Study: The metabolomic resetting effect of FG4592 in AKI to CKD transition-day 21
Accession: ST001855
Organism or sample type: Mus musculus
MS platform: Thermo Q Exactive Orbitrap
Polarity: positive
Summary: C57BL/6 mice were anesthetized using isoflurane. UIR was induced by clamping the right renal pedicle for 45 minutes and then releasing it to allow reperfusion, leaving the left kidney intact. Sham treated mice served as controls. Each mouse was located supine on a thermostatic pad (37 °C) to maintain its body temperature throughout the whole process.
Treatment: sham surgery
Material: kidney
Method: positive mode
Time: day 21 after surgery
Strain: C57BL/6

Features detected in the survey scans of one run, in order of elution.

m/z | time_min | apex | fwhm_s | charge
112.0 | 10.93 | 6.4e5 | 6 | -
224.1 | 10.93 | 5.5e5 | 9 | -
316.3 | 10.93 | 4.4e5 | 28 | -
891.7 | 10.93 | 2.6e5 | 8 | -
152.1 | 10.93 | 2.5e5 | 35 | -
168.1 | 10.93 | 2.2e5 | 20 | -
171.1 | 10.95 | 2.3e6 | 21 | -
137.0 | 10.95 | 2.3e6 | 26 | -
357.3 | 10.95 | 1.9e6 | 6 | 1
128.1 | 10.95 | 1.1e6 | 18 | -
219.2 | 10.95 | 1.1e6 | 6 | -
111.1 | 10.95 | 1.0e6 | 15 | -
104.1 | 10.95 | 9.5e5 | 61 | -
212.2 | 10.95 | 7.9e5 | 6 | -
89.5 | 10.95 | 6.3e5 | 52 | -
138.1 | 10.95 | 5.1e5 | 228 | -
252.2 | 10.95 | 4.4e5 | 5 | -
230.2 | 10.95 | 4.0e5 | 5 | -
169.1 | 10.95 | 3.4e5 | 52 | -
798.9 | 10.95 | 3.2e5 | 9 | -
156.1 | 10.95 | 2.5e5 | 38 | -
166.1 | 10.98 | 1.7e6 | 82 | -
151.1 | 10.98 | 4.6e5 | 14 | -
120.1 | 10.98 | 4.3e5 | 52 | -
125.1 | 10.98 | 2.3e5 | 12 | -
810.5 | 10.98 | 2.1e5 | 33 | -
132.1 | 11.00 | 3.4e6 | 6 | 1
200.0 | 11.00 | 9.5e5 | 6 | -
101.1 | 11.00 | 6.3e5 | 6 | -
810.6 | 11.00 | 2.8e5 | 21 | -
990.7 | 11.00 | 2.2e5 | 18 | -
146.1 | 11.03 | 4.0e5 | 11 | -
825.0 | 11.03 | 2.1e5 | 15 | -
137.1 | 11.03 | 2.1e5 | 14 | -
132.1 | 11.05 | 2.9e6 | 6 | -
128.1 | 11.05 | 1.1e6 | 8 | -
156.1 | 11.05 | 3.1e5 | 6 | -
222.1 | 11.05 | 3.0e5 | 9 | -
174.1 | 11.05 | 2.7e5 | 64 | -
101.1 | 11.08 | 8.1e5 | 6 | -
130.1 | 11.08 | 6.3e5 | 9 | 1
139.0 | 11.08 | 4.9e5 | 242 | -
335.2 | 11.08 | 4.7e5 | 6 | -
200.2 | 11.08 | 4.0e5 | 6 | -
257.2 | 11.08 | 3.7e5 | 8 | -
393.2 | 11.08 | 3.5e5 | 5 | -
317.2 | 11.08 | 3.3e5 | 9 | -
169.1 | 11.08 | 3.0e5 | 47 | -
200.0 | 11.10 | 9.7e5 | 15 | -
88.1 | 11.10 | 5.3e5 | 114 | -
173.0 | 11.13 | 3.7e5 | 345 | -
125.1 | 11.13 | 2.6e5 | 20 | -
152.1 | 11.13 | 2.4e5 | 24 | -
133.1 | 11.13 | 2.4e5 | 10 | -
117.1 | 11.13 | 2.3e5 | 15 | -
139.1 | 11.13 | 2.3e5 | 53 | -
199.2 | 11.15 | 1.1e6 | 41 | -
112.0 | 11.15 | 9.3e5 | 17 | -
160.1 | 11.15 | 8.9e5 | 9 | -
141.1 | 11.15 | 4.0e5 | 15 | -
295.2 | 11.15 | 3.3e5 | 8 | -
731.2 | 11.15 | 2.7e5 | 18 | -
313.2 | 11.15 | 2.6e5 | 11 | -
822.4 | 11.15 | 2.6e5 | 26 | -
205.1 | 11.18 | 2.3e6 | 5 | -
216.2 | 11.18 | 1.0e6 | 6 | -
121.0 | 11.18 | 4.2e5 | 15 | -
198.2 | 11.18 | 2.6e5 | 6 | -
238.2 | 11.18 | 2.5e5 | 6 | -
144.1 | 11.21 | 1.2e6 | 6 | -
130.1 | 11.21 | 7.1e5 | 23 | -
158.1 | 11.21 | 5.5e5 | 35 | -
232.1 | 11.21 | 4.4e5 | 6 | -
940.2 | 11.21 | 3.1e5 | 12 | -
822.7 | 11.23 | 4.1e5 | 14 | -
822.3 | 11.23 | 3.6e5 | 10 | -
154.0 | 11.23 | 3.0e5 | 91 | -
237.2 | 11.23 | 2.8e5 | 23 | -
228.2 | 11.23 | 2.8e5 | 11 | -
939.6 | 11.23 | 2.6e5 | 27 | -
822.9 | 11.23 | 2.1e5 | 16 | -
331.2 | 11.25 | 3.2e6 | 6 | 1
205.1 | 11.25 | 2.5e6 | 18 | -
166.1 | 11.25 | 2.1e6 | 4 | 1
128.1 | 11.25 | 1.2e6 | 29 | -
114.1 | 11.25 | 5.3e5 | 71 | -
138.1 | 11.25 | 4.1e5 | 6 | -
118.1 | 11.28 | 3.9e6 | 26 | -
112.0 | 11.28 | 1.1e6 | 17 | 1
144.1 | 11.28 | 5.2e5 | 85 | -
107.1 | 11.28 | 5.0e5 | 26 | -
128.1 | 11.28 | 3.8e5 | 17 | -
174.2 | 11.28 | 2.9e5 | 66 | -
731.2 | 11.28 | 2.6e5 | 14 | -
117.1 | 11.28 | 2.2e5 | 6 | -
172.2 | 11.28 | 2.2e5 | 12 | -
144.1 | 11.30 | 1.4e6 | 59 | -
128.1 | 11.30 | 1.0e6 | 13 | -
136.0 | 11.30 | 8.2e5 | 151 | -
144.1 | 11.30 | 8.0e5 | 6 | -
316.3 | 11.30 | 7.0e5 | 23 | 1
130.1 | 11.30 | 6.3e5 | 6 | -
224.1 | 11.30 | 5.3e5 | 12 | 1
159.1 | 11.30 | 3.3e5 | 10 | -
100.1 | 11.30 | 2.6e5 | 12 | -
149.1 | 11.30 | 2.2e5 | 11 | -
190.1 | 11.33 | 3.0e6 | 12 | 1
312.2 | 11.33 | 1.8e6 | 4 | -
111.1 | 11.33 | 9.8e5 | 15 | -
123.1 | 11.33 | 8.6e5 | 9 | 1
200.0 | 11.33 | 7.9e5 | 6 | 1
94.0 | 11.33 | 4.8e5 | 284 | -
146.1 | 11.33 | 4.0e5 | 11 | -
237.2 | 11.33 | 3.0e5 | 17 | -
939.9 | 11.35 | 5.6e5 | 8 | -
169.1 | 11.35 | 5.1e5 | 8 | -
822.5 | 11.35 | 3.3e5 | 27 | -
228.2 | 11.35 | 3.1e5 | 8 | -
190.0 | 11.38 | 3.3e6 | 114 | 1
137.0 | 11.38 | 2.4e6 | 37 | -
166.1 | 11.38 | 1.8e6 | 27 | -
90.1 | 11.38 | 1.5e6 | 357 | -
136.1 | 11.38 | 1.3e6 | 45 | -
123.1 | 11.38 | 1.1e6 | 24 | 1
104.1 | 11.38 | 1.0e6 | 63 | -
200.0 | 11.38 | 1.0e6 | 12 | -
101.1 | 11.38 | 9.7e5 | 26 | -
129.1 | 11.38 | 5.2e5 | 6 | -
132.1 | 11.38 | 5.0e5 | 14 | -
121.0 | 11.38 | 3.8e5 | 14 | -
939.7 | 11.38 | 3.6e5 | 30 | -
200.0 | 11.38 | 3.1e5 | 18 | -
178.1 | 11.38 | 2.5e5 | 6 | -
117.1 | 11.38 | 2.3e5 | 42 | -
132.1 | 11.41 | 3.5e6 | 14 | 1
171.1 | 11.41 | 2.3e6 | 9 | 1
171.1 | 11.41 | 1.0e6 | 35 | -
316.3 | 11.41 | 6.9e5 | 6 | 1
194.1 | 11.41 | 6.4e5 | 23 | -
158.1 | 11.41 | 5.1e5 | 32 | -
141.1 | 11.41 | 5.0e5 | 8 | -
193.0 | 11.41 | 5.0e5 | 50 | -
156.1 | 11.41 | 4.2e5 | 12 | -
335.2 | 11.41 | 3.1e5 | 5 | -
822.7 | 11.41 | 2.9e5 | 26 | -
940.0 | 11.41 | 2.8e5 | 27 | -
267.2 | 11.41 | 2.8e5 | 12 | -
211.1 | 11.41 | 2.4e5 | 30 | -
110.1 | 11.41 | 2.3e5 | 27 | -
178.1 | 11.41 | 2.1e5 | 12 | -
111.0 | 11.43 | 2.7e6 | 6 | -
144.1 | 11.43 | 1.4e6 | 14 | -
127.1 | 11.43 | 6.6e5 | 6 | -
356.3 | 11.43 | 6.0e5 | 6 | -
111.0 | 11.43 | 4.4e5 | 6 | -
119.1 | 11.43 | 3.8e5 | 23 | -
169.1 | 11.43 | 3.2e5 | 34 | -
203.1 | 11.43 | 2.2e5 | 8 | -
122.1 | 11.43 | 2.2e5 | 51 | -
306.2 | 11.46 | 2.3e6 | 5 | -
286.2 | 11.46 | 2.0e6 | 8 | -
236.2 | 11.46 | 1.1e6 | 6 | 1
471.4 | 11.46 | 1.1e6 | 6 | 1
378.3 | 11.46 | 1.1e6 | 5 | -
571.5 | 11.46 | 8.0e5 | 5 | -
371.2 | 11.46 | 4.1e5 | 5 | -
206.1 | 11.46 | 3.4e5 | 12 | -
174.2 | 11.46 | 3.3e5 | 38 | -
236.7 | 11.46 | 2.8e5 | 6 | -
891.6 | 11.46 | 2.7e5 | 12 | -
153.1 | 11.46 | 2.1e5 | 40 | -
312.2 | 11.48 | 1.4e6 | 8 | -
112.0 | 11.48 | 1.3e6 | 9 | -
120.1 | 11.48 | 1.0e6 | 9 | -
155.1 | 11.48 | 9.4e5 | 8 | -
141.1 | 11.48 | 4.2e5 | 6 | -
162.1 | 11.48 | 2.5e5 | 68 | -
113.0 | 11.51 | 1.7e6 | 125 | -
244.2 | 11.51 | 5.6e5 | 5 | -
940.3 | 11.51 | 2.4e5 | 15 | -
205.1 | 11.53 | 2.3e6 | 15 | -
171.1 | 11.53 | 2.2e6 | 9 | -
199.2 | 11.53 | 1.0e6 | 60 | -
111.1 | 11.53 | 8.0e5 | 14 | -
129.1 | 11.53 | 7.8e5 | 9 | -
114.1 | 11.53 | 5.0e5 | 38 | -
132.1 | 11.53 | 4.9e5 | 14 | -
107.1 | 11.53 | 4.8e5 | 18 | -
187.1 | 11.53 | 3.5e5 | 33 | -
165.1 | 11.53 | 2.0e5 | 19 | -
132.1 | 11.56 | 3.0e6 | 6 | 1
88.1 | 11.56 | 5.7e5 | 27 | -
156.1 | 11.56 | 4.4e5 | 13 | -
202.1 | 11.56 | 3.9e5 | 6 | -
257.3 | 11.56 | 2.7e5 | 24 | -
112.0 | 11.58 | 1.3e6 | 6 | -
104.1 | 11.58 | 9.8e5 | 63 | -
101.1 | 11.58 | 9.1e5 | 8 | -
130.1 | 11.58 | 6.1e5 | 9 | -
141.1 | 11.58 | 5.1e5 | 7 | -
